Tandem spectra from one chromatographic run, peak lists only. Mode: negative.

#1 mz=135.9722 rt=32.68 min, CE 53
# m/z	int
50.8435	60
61.9883	999
91.9895	147
96.1981	85
116.2611	85
135.9724	225

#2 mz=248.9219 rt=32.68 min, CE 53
# m/z	int
56.0442	290
61.9883	493
91.9921	650
99.9268	999
153.9799	291

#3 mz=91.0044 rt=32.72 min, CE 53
# m/z	int
53.8043	828
55.3242	893
76.7531	999

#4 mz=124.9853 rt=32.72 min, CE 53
# m/z	int
51.4970	27
55.2998	28
61.9884	999
62.1202	33
75.6361	30
79.5178	30
112.9338	29
116.9545	34

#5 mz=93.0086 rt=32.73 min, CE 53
# m/z	int
65.0146	901
65.9986	386
88.1214	228
93.0104	999

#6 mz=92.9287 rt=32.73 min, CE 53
# m/z	int
64.0067	358
65.0145	999
65.9987	335
69.8997	225
92.9291	706

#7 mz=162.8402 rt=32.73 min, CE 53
# m/z	int
52.3083	21
61.9883	999
82.6603	23
91.9910	35
110.2822	23
124.3234	25
162.8403	66

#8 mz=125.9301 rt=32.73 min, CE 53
# m/z	int
76.9950	344
91.9929	416
122.0898	339
125.9302	999

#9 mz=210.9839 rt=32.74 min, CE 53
# m/z	int
68.9959	999
84.0723	577
104.0708	524
181.1443	656

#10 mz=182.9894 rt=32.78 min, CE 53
# m/z	int
68.9958	999
112.9871	244

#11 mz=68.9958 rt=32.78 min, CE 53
# m/z	int
56.5039	920
60.2592	975
60.6391	930
63.9330	999

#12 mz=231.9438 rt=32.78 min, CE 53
# m/z	int
61.9884	999
91.9907	51
99.9269	101
146.9684	53

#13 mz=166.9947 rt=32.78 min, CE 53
# m/z	int
62.4309	160
68.9957	999
82.5593	185
135.8145	181

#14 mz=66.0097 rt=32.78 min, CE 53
# m/z	int
50.6792	11
51.8990	11
66.0098	999

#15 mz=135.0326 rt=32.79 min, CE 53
# m/z	int
65.0147	607
66.0102	242
91.9934	365
92.0264	958
99.9269	509
129.0365	261
135.0330	999

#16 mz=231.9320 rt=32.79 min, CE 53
# m/z	int
52.0633	45
57.0434	45
61.9883	999
62.9359	45
71.9062	49
73.9383	45
99.9267	142
140.1724	64
152.0518	52

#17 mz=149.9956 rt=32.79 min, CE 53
# m/z	int
50.9024	886
65.9986	981
95.9445	999
114.0545	924
128.0753	996

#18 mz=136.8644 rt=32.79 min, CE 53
# m/z	int
55.6809	172
56.1358	187
57.7002	173
64.9321	200
66.2654	181
66.5014	200
102.8687	200
136.8645	999

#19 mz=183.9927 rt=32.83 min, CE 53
# m/z	int
57.0770	27
68.9958	999
69.9993	506
112.9870	111
113.9902	180

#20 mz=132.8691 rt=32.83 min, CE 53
# m/z	int
68.9959	999
71.0142	110
72.9939	89
112.9869	146
115.0051	176
132.8693	892

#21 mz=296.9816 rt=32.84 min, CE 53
# m/z	int
68.9961	999
79.9584	253
88.8605	212
107.0454	239
112.9870	218
119.0516	282
183.0133	509
202.1325	223

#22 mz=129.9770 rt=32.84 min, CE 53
# m/z	int
50.4240	95
61.9884	999
84.2023	119
91.9909	328
99.3245	104
107.1216	102
112.1663	118

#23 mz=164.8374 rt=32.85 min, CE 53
# m/z	int
59.8978	217
61.9884	999
65.9987	383
85.9222	263
91.9908	329

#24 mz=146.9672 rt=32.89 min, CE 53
# m/z	int
61.9883	999

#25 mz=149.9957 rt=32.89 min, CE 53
# m/z	int
86.0592	146
106.0059	579
131.0833	171
149.9960	999

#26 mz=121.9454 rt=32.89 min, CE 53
# m/z	int
58.1725	20
61.9883	999
62.9363	21
70.6035	26
87.7577	27
115.7062	27

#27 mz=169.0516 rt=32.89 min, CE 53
# m/z	int
67.0189	503
83.0143	942
85.0304	783
91.9922	999

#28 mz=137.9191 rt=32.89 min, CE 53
# m/z	int
51.1103	192
51.1860	195
61.1184	192
61.9885	999
77.9238	203

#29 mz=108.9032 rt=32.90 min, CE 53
# m/z	int
85.8769	783
91.4243	761
91.9909	999

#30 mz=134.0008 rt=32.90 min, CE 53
# m/z	int
60.8935	839
87.9702	763
90.0109	813
91.9917	999

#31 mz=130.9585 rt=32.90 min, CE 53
# m/z	int
58.4309	395
66.3767	386
79.4199	497
79.4693	447
91.9909	999
96.6844	470
97.2998	481
101.3393	510
120.6585	539

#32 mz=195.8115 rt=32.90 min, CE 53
# m/z	int
54.1466	530
59.0340	556
60.1598	454
61.4425	485
61.9882	840
68.3585	659
73.2063	574
111.2966	547
160.8439	999
165.7441	583

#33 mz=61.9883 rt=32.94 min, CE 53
# m/z	int
61.9884	999

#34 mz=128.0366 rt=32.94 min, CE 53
# m/z	int
59.6076	113
64.6569	105
66.0694	128
91.9919	226
128.0368	999

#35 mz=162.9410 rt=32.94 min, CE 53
# m/z	int
61.9884	999
93.9559	25
101.9982	22

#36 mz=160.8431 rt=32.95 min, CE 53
# m/z	int
69.0307	302
91.9921	310
109.1742	288
138.6711	286
160.8434	999

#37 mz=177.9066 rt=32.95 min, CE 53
# m/z	int
53.0324	146
54.0432	144
61.9884	999
91.9920	229
93.0526	170
162.0056	167
169.9225	195

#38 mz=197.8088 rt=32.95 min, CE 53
# m/z	int
51.8961	330
59.0558	290
61.9885	999
91.9882	324
91.9932	531
97.0679	303
162.8409	681
179.1586	303

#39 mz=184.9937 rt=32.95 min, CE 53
# m/z	int
65.1689	160
68.9959	999
97.5176	170
106.8040	211

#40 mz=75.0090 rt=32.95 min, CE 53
# m/z	int
55.8235	435
75.0090	999

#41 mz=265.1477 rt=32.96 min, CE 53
# m/z	int
61.9886	232
79.9578	231
91.9900	310
96.9612	999
265.1491	228

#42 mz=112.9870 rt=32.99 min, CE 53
# m/z	int
68.9958	999
112.9872	37

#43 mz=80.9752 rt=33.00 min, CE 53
# m/z	int
58.4810	882
67.1983	999
76.5588	920

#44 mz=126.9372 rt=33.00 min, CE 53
# m/z	int
68.9672	94
78.0760	80
82.9466	999
85.9886	87
91.9888	93
91.9947	88

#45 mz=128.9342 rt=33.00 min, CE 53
# m/z	int
81.6384	170
84.9436	999
92.0707	203
95.7896	178

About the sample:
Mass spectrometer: Thermo Q Exactive Orbitrap
Run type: blank
Study: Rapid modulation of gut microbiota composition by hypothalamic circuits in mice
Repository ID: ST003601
